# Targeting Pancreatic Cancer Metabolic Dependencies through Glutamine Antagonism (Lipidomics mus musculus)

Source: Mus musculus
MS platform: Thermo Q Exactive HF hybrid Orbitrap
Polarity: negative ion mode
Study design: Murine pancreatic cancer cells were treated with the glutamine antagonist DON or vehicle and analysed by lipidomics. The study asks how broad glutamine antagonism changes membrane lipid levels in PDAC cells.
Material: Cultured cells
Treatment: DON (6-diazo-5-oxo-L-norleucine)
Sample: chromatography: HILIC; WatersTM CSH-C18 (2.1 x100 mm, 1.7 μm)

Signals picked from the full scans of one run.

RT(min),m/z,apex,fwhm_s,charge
19.35,363.906,6.2e3,11,-
19.35,446.021,6.2e3,12,-
19.35,390.943,6.1e3,8,-
19.38,387.979,2.3e4,13,-
19.38,362.911,1.7e4,13,-
19.38,405.953,1.3e4,12,-
19.38,418.998,8.9e3,12,-
19.38,388.975,7.9e3,12,-
19.38,432.005,7.6e3,12,-
19.38,350.896,7.3e3,12,-
19.38,359.984,7.2e3,12,-
19.38,431.969,7.0e3,12,-
19.38,368.068,7.0e3,16,-
19.38,361.948,6.8e3,13,-
19.38,414.990,6.6e3,11,-
19.38,407.990,6.2e3,9,-
19.38,402.990,6.1e3,13,-
19.40,389.995,6.4e4,13,1
19.40,375.943,6.1e4,15,-
19.40,404.010,4.3e4,13,1
19.40,377.958,4.2e4,15,-
19.40,375.979,3.7e4,15,-
19.40,391.974,3.7e4,15,-
19.40,361.964,2.8e4,13,-
19.40,405.990,2.3e4,13,-
19.40,420.006,2.3e4,12,-
19.40,403.974,2.1e4,15,-
19.40,361.927,1.8e4,13,-
19.40,391.959,1.7e4,15,-
19.40,401.995,1.7e4,12,1
19.40,372.099,1.4e4,17,-
19.40,400.131,1.4e4,16,-
19.40,388.131,1.3e4,15,-
19.40,415.974,1.3e4,13,-
19.40,535.925,1.3e4,12,-
19.40,436.000,1.3e4,12,-
19.40,358.084,1.2e4,17,-
19.40,382.120,1.1e4,15,-
19.40,549.941,1.1e4,11,-
19.40,387.963,1.1e4,13,-
19.40,354.089,1.1e4,16,-
19.40,363.943,1.1e4,13,-
19.40,370.084,1.0e4,15,-
19.40,402.146,1.0e4,15,-
19.40,450.016,1.0e4,15,-
19.40,357.100,9.9e3,16,-
19.40,416.126,9.6e3,12,-
19.40,377.922,9.5e3,13,-
19.40,374.959,9.2e3,12,-
19.40,373.947,8.9e3,13,-
19.40,447.029,8.8e3,11,-
19.40,387.111,8.8e3,15,-
19.40,402.031,8.5e3,11,-
19.40,357.113,8.4e3,15,-
19.40,375.963,8.4e3,12,-
19.40,430.985,8.2e3,13,-
19.40,443.173,8.1e3,13,-
19.40,395.115,8.1e3,15,-
19.40,426.147,8.0e3,17,-
19.40,374.000,7.9e3,12,-
19.40,406.949,7.8e3,13,-
19.40,406.985,7.5e3,11,-
19.40,418.026,7.5e3,12,-
19.40,444.193,7.4e3,13,-
19.40,373.095,7.3e3,17,-
19.40,387.999,7.2e3,15,-
19.40,357.125,7.2e3,13,-
19.40,421.985,7.2e3,12,-
19.40,457.152,6.9e3,12,-
19.40,456.157,6.9e3,15,-
19.40,521.909,6.9e3,12,-
19.40,386.079,6.9e3,17,-
19.40,443.021,6.8e3,9,-
19.40,367.084,6.8e3,13,-
19.40,404.969,6.8e3,13,-
19.40,448.037,6.8e3,11,-
19.40,442.141,6.7e3,19,-
19.40,352.073,6.6e3,13,-
19.40,384.112,6.6e3,13,-
19.40,402.954,6.5e3,11,-
19.40,366.125,6.3e3,13,-
19.40,457.189,6.3e3,12,-
19.40,356.948,6.3e3,11,-
19.40,434.021,6.3e3,12,-
19.40,421.001,6.1e3,12,-
19.40,371.079,6.1e3,13,-
19.40,388.016,6.0e3,11,-
19.42,361.120,3.6e4,8,-
19.42,356.105,2.2e4,16,-
19.42,359.104,1.8e4,15,-
19.42,352.854,1.8e4,17,-
19.42,375.136,1.8e4,5,-
19.42,363.099,1.7e4,13,-
19.42,391.131,1.6e4,11,-
19.42,364.107,1.6e4,13,-
19.42,370.120,1.6e4,16,-
19.42,386.115,1.5e4,16,-
19.42,434.993,1.5e4,13,-
19.42,414.146,1.5e4,15,-
19.42,362.128,1.4e4,15,-
19.42,373.120,1.4e4,8,-
19.42,384.136,1.4e4,15,-
19.42,374.115,1.3e4,15,-
19.42,371.116,1.3e4,7,-
19.42,355.121,1.3e4,5,-
19.42,375.099,1.3e4,13,-
19.42,482.789,1.3e4,13,-
19.42,449.008,1.3e4,12,-
19.42,398.115,1.2e4,15,-
19.42,428.162,1.2e4,16,-
19.42,358.120,1.2e4,13,-
19.42,405.146,1.2e4,12,-
19.42,360.100,1.2e4,15,-
19.42,368.104,1.2e4,15,-
19.42,393.954,1.1e4,13,-
19.42,377.943,1.1e4,13,-
19.42,398.152,1.1e4,5,-
19.42,379.959,1.1e4,15,-
19.42,399.147,1.1e4,13,-
19.42,444.157,1.1e4,13,-
19.42,416.162,1.0e4,5,-
19.42,389.151,1.0e4,5,-
19.42,419.969,1.0e4,13,-
19.42,377.139,1.0e4,7,-
19.42,412.131,1.0e4,16,-
19.42,448.001,1.0e4,12,-
19.42,384.100,1.0e4,16,-
19.42,393.974,9.9e3,13,-
19.42,431.162,9.6e3,4,-
19.42,372.136,9.5e3,15,-
19.42,387.136,9.4e3,12,-
19.42,442.178,9.3e3,15,-
19.42,429.157,9.2e3,15,-
19.42,411.147,9.2e3,15,-
19.42,440.162,9.2e3,13,-
19.42,376.131,9.1e3,5,-
19.42,371.104,9.0e3,16,-
19.42,397.131,9.0e3,15,-
19.42,417.146,8.9e3,12,-
19.42,360.112,8.6e3,15,-
19.42,377.979,8.6e3,13,-
19.42,446.173,8.5e3,13,-
19.42,372.112,8.4e3,15,-
19.42,413.162,8.3e3,13,-
19.42,455.173,8.3e3,5,-
19.42,396.136,8.3e3,7,-
19.42,352.110,8.2e3,5,-
19.42,472.188,8.2e3,13,-
19.42,355.073,8.1e3,15,-
19.42,410.151,8.1e3,16,-
19.42,386.152,8.0e3,13,-
19.42,387.099,8.0e3,15,-
19.42,388.095,7.9e3,13,-
19.42,415.142,7.8e3,15,-
19.42,433.013,7.7e3,11,-
19.42,389.127,7.7e3,11,-
19.42,425.126,7.6e3,15,-
19.42,373.131,7.5e3,16,-
19.42,474.167,7.5e3,11,-
19.42,427.142,7.4e3,17,-
19.42,392.139,7.4e3,13,-
19.42,402.110,7.3e3,15,-
19.42,424.131,7.3e3,12,-
19.42,404.126,7.3e3,12,-
19.42,355.097,7.2e3,15,-
19.42,413.126,7.1e3,15,-
19.42,393.990,7.0e3,13,-
19.42,429.146,6.9e3,12,-
19.42,428.126,6.9e3,15,-
19.42,354.125,6.8e3,15,-
19.42,411.110,6.7e3,15,-
19.42,360.136,6.7e3,11,-
19.42,412.167,6.6e3,16,-
19.42,396.099,6.6e3,15,-
19.42,359.080,6.5e3,17,-
19.42,375.111,6.4e3,15,-
19.42,359.116,6.4e3,13,-
19.42,486.204,6.4e3,13,-
19.42,469.188,6.2e3,13,-
19.42,362.115,6.2e3,13,-
19.42,438.001,6.2e3,13,-
19.42,410.115,6.1e3,17,-
19.44,401.163,3.2e4,7,-
19.44,429.195,2.1e4,5,-
19.44,377.115,1.8e4,13,-
19.44,361.084,1.4e4,16,-
19.44,389.115,1.3e4,13,-
19.44,357.089,1.1e4,16,-
19.44,373.084,1.1e4,16,-
19.44,403.131,9.6e3,13,-
19.44,484.790,9.3e3,15,-
19.44,419.162,9.1e3,12,-
19.44,391.095,8.5e3,5,-
19.44,359.068,7.7e3,17,-
19.44,401.115,7.5e3,13,-
19.44,358.072,6.7e3,9,-
19.49,365.255,2.4e4,9,-
19.49,353.218,1.6e4,8,-
19.49,381.214,1.6e4,8,-
19.49,452.251,1.4e4,7,-
